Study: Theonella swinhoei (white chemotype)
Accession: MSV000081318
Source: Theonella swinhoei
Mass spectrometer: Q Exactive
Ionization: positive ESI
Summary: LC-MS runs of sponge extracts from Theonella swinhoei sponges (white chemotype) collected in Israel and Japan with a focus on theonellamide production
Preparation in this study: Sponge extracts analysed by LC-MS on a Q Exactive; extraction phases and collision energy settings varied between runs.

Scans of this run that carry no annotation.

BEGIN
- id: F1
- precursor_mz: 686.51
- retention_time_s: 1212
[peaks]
(686.5049,100%)
(669.4971,30%)
(668.4944,66%)
(624.4683,25%)
(580.4421,21%)
(536.4162,26%)
(492.3894,33%)
(474.3789,16%)
(448.3628,30%)
(430.3529,20%)
(239.1270,26%)
(227.2005,43%)
(179.1067,17%)
(177.1123,19%)
(175.0757,28%)
(173.0598,59%)
(169.1011,19%)
(167.0703,25%)
END

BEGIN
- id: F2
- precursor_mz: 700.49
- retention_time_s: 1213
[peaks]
(228.2038,16%)
(227.2006,100%)
(177.1123,4%)
(175.0757,6%)
(173.0599,12%)
(169.1011,4%)
(167.0706,5%)
END

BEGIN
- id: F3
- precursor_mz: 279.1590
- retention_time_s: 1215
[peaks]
(180.0024,7%)
(179.0000,100%)
(177.0048,5%)
(176.9847,14%)
(160.9894,54%)
(158.9739,10%)
(150.0266,9%)
(149.0233,98%)
(136.9532,45%)
(130.9791,5%)
(118.9428,49%)
(105.0338,6%)
(90.9482,8%)
(72.9378,4%)
(57.0707,16%)
END

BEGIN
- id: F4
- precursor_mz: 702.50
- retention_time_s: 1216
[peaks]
(702.5002,14%)
(285.1118,9%)
(241.1424,10%)
(239.1281,13%)
(228.2040,35%)
(227.2007,100%)
(211.1485,8%)
(197.1175,10%)
(197.0966,9%)
(195.0809,10%)
(179.1067,11%)
(177.1124,14%)
(175.0757,19%)
(173.0600,40%)
(169.1012,13%)
(167.0708,17%)
(151.1119,8%)
(149.0600,9%)
END

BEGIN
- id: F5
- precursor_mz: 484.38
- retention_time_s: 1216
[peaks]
(228.2039,22%)
(227.2004,98%)
(177.1123,10%)
(175.0754,6%)
(173.0596,9%)
(171.1378,7%)
(133.0860,53%)
(117.0911,4%)
(114.0635,8%)
(113.0600,100%)
(105.0339,21%)
END

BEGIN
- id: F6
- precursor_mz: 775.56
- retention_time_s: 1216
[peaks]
(775.5602,81%)
(757.5502,44%)
(756.5469,83%)
(712.5205,35%)
(668.4943,48%)
(624.4684,60%)
(580.4422,68%)
(536.4160,57%)
(492.3896,43%)
(474.3792,31%)
(430.3529,27%)
(239.1274,33%)
(179.1068,26%)
(177.1122,35%)
(175.0757,51%)
(173.0599,100%)
(169.1011,30%)
(167.0702,38%)
END

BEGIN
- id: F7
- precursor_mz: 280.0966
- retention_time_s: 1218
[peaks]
(230.8681,5%)
(180.0023,6%)
(179.0001,82%)
(176.9846,11%)
(160.9894,36%)
(158.9739,7%)
(150.0266,10%)
(149.0233,100%)
(136.9532,36%)
(118.9428,40%)
(105.0339,7%)
(95.0860,4%)
(90.9482,8%)
(83.0861,4%)
(81.0704,4%)
(69.0706,5%)
(57.0707,17%)
END

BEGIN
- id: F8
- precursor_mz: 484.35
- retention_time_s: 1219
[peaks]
(360.3099,4%)
(316.2841,6%)
(228.2039,20%)
(227.2004,100%)
(177.1121,10%)
(175.0753,6%)
(173.0594,8%)
(171.1378,6%)
(133.0860,50%)
(113.0600,53%)
(105.0339,17%)
END

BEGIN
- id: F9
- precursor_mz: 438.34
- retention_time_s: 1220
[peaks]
(228.2038,16%)
(227.2004,100%)
(199.1692,6%)
(177.1121,10%)
(173.0596,5%)
(149.0233,5%)
(133.0860,45%)
(113.0600,20%)
(105.0339,7%)
END

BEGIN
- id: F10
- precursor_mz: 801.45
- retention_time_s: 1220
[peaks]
(784.5781,21%)
(285.1116,21%)
(255.1383,36%)
(241.1429,45%)
(239.1279,33%)
(237.1283,20%)
(219.1013,21%)
(217.0860,32%)
(211.1483,50%)
(197.1174,37%)
(197.0965,19%)
(195.0808,21%)
(179.1067,33%)
(177.1124,33%)
(175.0757,46%)
(173.0599,100%)
(169.1012,44%)
(167.0704,37%)
END

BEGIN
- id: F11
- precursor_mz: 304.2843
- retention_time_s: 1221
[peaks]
(304.2840,23%)
(256.2632,17%)
(157.0860,38%)
(129.0912,12%)
(129.0548,11%)
(122.0814,23%)
(114.0633,7%)
(113.0600,100%)
(111.1172,30%)
(111.0445,31%)
(101.0601,9%)
(96.0813,11%)
(85.1018,7%)
(74.0607,13%)
(71.0863,19%)
(69.0706,19%)
(58.0660,8%)
(57.0707,19%)
END

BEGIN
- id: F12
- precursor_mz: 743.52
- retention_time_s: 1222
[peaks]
(287.1273,21%)
(285.1113,13%)
(243.1014,13%)
(241.1437,16%)
(239.1277,21%)
(228.2038,16%)
(227.2005,100%)
(225.0909,21%)
(215.1068,20%)
(197.1171,17%)
(197.0963,33%)
(195.0806,15%)
(179.1067,17%)
(177.1124,23%)
(175.0755,29%)
(173.0598,60%)
(169.1011,27%)
(167.0704,26%)
END

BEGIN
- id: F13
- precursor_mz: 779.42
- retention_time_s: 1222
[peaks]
(608.3309,20%)
(367.2126,34%)
(285.1119,23%)
(241.1436,27%)
(239.1280,45%)
(219.1014,25%)
(217.0861,21%)
(197.1174,26%)
(197.0966,19%)
(195.0809,25%)
(185.0963,18%)
(181.0863,37%)
(179.1068,28%)
(177.1124,34%)
(175.0758,53%)
(173.0600,100%)
(169.1012,33%)
(167.0709,41%)
END

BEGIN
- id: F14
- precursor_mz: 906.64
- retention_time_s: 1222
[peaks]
(906.6358,100%)
(888.6250,21%)
(800.5729,22%)
(757.5490,21%)
(756.5466,42%)
(713.5235,28%)
(712.5206,68%)
(669.4974,31%)
(668.4943,74%)
(625.4716,21%)
(624.4683,51%)
(580.4415,29%)
(474.3791,22%)
(430.3524,21%)
(241.1423,24%)
(239.1274,29%)
(219.1012,24%)
(197.1170,20%)
END

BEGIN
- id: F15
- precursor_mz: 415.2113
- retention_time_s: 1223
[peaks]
(227.2002,11%)
(135.0805,13%)
(125.0000,9%)
(120.0892,9%)
(119.0858,100%)
(111.0444,11%)
(109.1016,12%)
(107.0859,17%)
(101.0602,11%)
(95.0861,18%)
(89.0603,34%)
(85.1018,11%)
(83.0861,13%)
(81.0704,15%)
(71.0863,16%)
(69.0706,17%)
(59.0499,11%)
(57.0708,17%)
END

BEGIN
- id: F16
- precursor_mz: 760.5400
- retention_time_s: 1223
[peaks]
(241.1427,5%)
(239.1277,6%)
(228.2038,15%)
(227.2005,100%)
(195.0806,4%)
(179.1066,4%)
(177.1124,6%)
(175.0756,8%)
(173.0598,17%)
(169.1010,5%)
(167.0703,6%)
END

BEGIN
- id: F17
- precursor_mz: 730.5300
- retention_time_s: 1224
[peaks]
(730.5306,100%)
(713.5242,27%)
(712.5205,63%)
(668.4944,24%)
(624.4687,26%)
(580.4420,32%)
(536.4159,34%)
(492.3893,36%)
(474.3787,18%)
(448.3631,22%)
(430.3527,17%)
(239.1274,19%)
(197.1170,16%)
(177.1122,19%)
(175.0755,28%)
(173.0598,52%)
(169.1009,16%)
(167.0702,21%)
END

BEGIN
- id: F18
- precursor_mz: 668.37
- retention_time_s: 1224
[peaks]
(255.1380,5%)
(211.1481,9%)
(197.1173,4%)
(179.1066,4%)
(175.0755,7%)
(173.0598,14%)
(169.1011,7%)
(167.0702,5%)
(133.0860,19%)
(114.0633,7%)
(113.0601,100%)
(105.0339,28%)
END

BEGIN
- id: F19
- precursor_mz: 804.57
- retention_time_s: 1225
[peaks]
(802.5888,6%)
(285.1116,9%)
(241.1427,10%)
(239.1279,11%)
(228.2040,15%)
(227.2007,100%)
(219.1013,7%)
(217.0861,7%)
(197.1174,8%)
(197.0965,6%)
(195.0807,7%)
(185.0963,6%)
(179.1067,9%)
(177.1124,12%)
(175.0758,17%)
(173.0600,31%)
(169.1013,9%)
(167.0708,13%)
END

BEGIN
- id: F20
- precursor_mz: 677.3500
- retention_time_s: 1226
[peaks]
(285.1117,38%)
(255.1383,19%)
(241.1425,33%)
(239.1273,34%)
(228.2038,37%)
(227.2004,42%)
(211.1481,60%)
(197.1171,35%)
(195.0804,27%)
(179.1066,36%)
(177.1121,34%)
(175.0755,50%)
(173.0598,100%)
(169.1010,65%)
(167.0702,41%)
(151.1116,27%)
(151.0754,22%)
(149.0598,28%)
END

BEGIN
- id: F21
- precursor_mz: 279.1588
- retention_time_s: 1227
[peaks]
(230.8681,4%)
(180.0023,6%)
(179.0000,97%)
(177.0046,5%)
(176.9845,13%)
(160.9894,53%)
(158.9739,9%)
(150.0266,9%)
(149.0233,100%)
(136.9532,45%)
(130.9791,4%)
(118.9428,48%)
(105.0339,8%)
(90.9482,8%)
(57.0707,16%)
END

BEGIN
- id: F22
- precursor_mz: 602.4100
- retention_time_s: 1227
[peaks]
(285.1116,13%)
(243.1014,14%)
(241.1440,11%)
(239.1282,14%)
(217.0860,12%)
(197.1174,15%)
(197.0965,13%)
(195.0808,13%)
(179.1066,14%)
(177.1123,16%)
(175.0755,34%)
(173.0597,68%)
(172.1414,11%)
(171.1380,100%)
(169.1011,17%)
(167.0707,25%)
(151.1117,11%)
(133.0861,69%)
END

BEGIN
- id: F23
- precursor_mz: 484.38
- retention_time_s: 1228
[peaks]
(360.3110,5%)
(316.2843,5%)
(228.2039,22%)
(227.2004,100%)
(177.1122,11%)
(175.0755,6%)
(173.0592,8%)
(171.1379,7%)
(133.0860,50%)
(113.0600,43%)
(105.0339,17%)
END

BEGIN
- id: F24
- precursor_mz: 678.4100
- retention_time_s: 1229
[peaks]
(288.2894,41%)
(285.1116,27%)
(241.1429,31%)
(239.1273,33%)
(215.1069,20%)
(211.1482,47%)
(197.1172,30%)
(197.0963,25%)
(195.0805,23%)
(187.1119,35%)
(179.1066,34%)
(177.1122,38%)
(175.0756,51%)
(173.0598,100%)
(169.1011,54%)
(167.0703,41%)
(151.1118,27%)
(149.0599,27%)
END

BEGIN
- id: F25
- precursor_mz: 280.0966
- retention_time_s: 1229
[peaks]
(180.0025,5%)
(179.0001,73%)
(176.9847,10%)
(160.9895,31%)
(158.9739,6%)
(150.0267,10%)
(149.0233,100%)
(136.9533,32%)
(118.9429,35%)
(105.0339,9%)
(95.0861,4%)
(90.9483,7%)
(83.0862,5%)
(69.0706,5%)
(57.0707,17%)
END

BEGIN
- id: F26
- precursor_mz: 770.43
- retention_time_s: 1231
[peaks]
(359.1856,49%)
(315.1595,50%)
(287.1645,25%)
(285.1117,21%)
(269.1538,93%)
(241.1418,24%)
(239.1283,41%)
(213.0914,21%)
(197.1175,25%)
(195.0809,21%)
(185.0964,27%)
(179.1067,25%)
(177.1124,32%)
(175.0757,45%)
(173.0600,100%)
(169.1011,27%)
(167.0708,38%)
(165.1276,20%)
END

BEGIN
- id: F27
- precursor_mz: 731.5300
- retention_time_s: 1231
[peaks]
(731.5341,78%)
(713.5238,48%)
(712.5203,100%)
(668.4946,37%)
(624.4687,44%)
(580.4422,52%)
(536.4158,57%)
(492.3892,55%)
(474.3790,34%)
(448.3629,36%)
(430.3525,31%)
(239.1274,29%)
(179.1067,24%)
(177.1121,31%)
(175.0755,49%)
(173.0598,97%)
(169.1010,26%)
(167.0702,37%)
END

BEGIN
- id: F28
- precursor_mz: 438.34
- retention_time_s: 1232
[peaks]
(316.2840,5%)
(228.2037,17%)
(227.2003,100%)
(199.1692,5%)
(177.1120,10%)
(173.0595,7%)
(149.0232,5%)
(133.0859,44%)
(113.0600,21%)
(105.0338,7%)
END

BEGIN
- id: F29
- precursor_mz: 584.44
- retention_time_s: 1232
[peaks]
(228.2038,17%)
(227.2005,100%)
(199.1693,14%)
(175.0755,5%)
(173.0597,10%)
(171.1381,6%)
(133.0860,13%)
END

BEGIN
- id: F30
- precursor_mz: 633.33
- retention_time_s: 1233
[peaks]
(285.1115,22%)
(255.1380,17%)
(241.1431,16%)
(239.1271,23%)
(228.2038,29%)
(227.2002,27%)
(211.1480,70%)
(197.1169,18%)
(187.1116,17%)
(179.1065,21%)
(177.1120,26%)
(175.0754,38%)
(173.0596,77%)
(169.1010,57%)
(167.0701,23%)
(151.1117,16%)
(149.0597,19%)
(133.0859,100%)
END
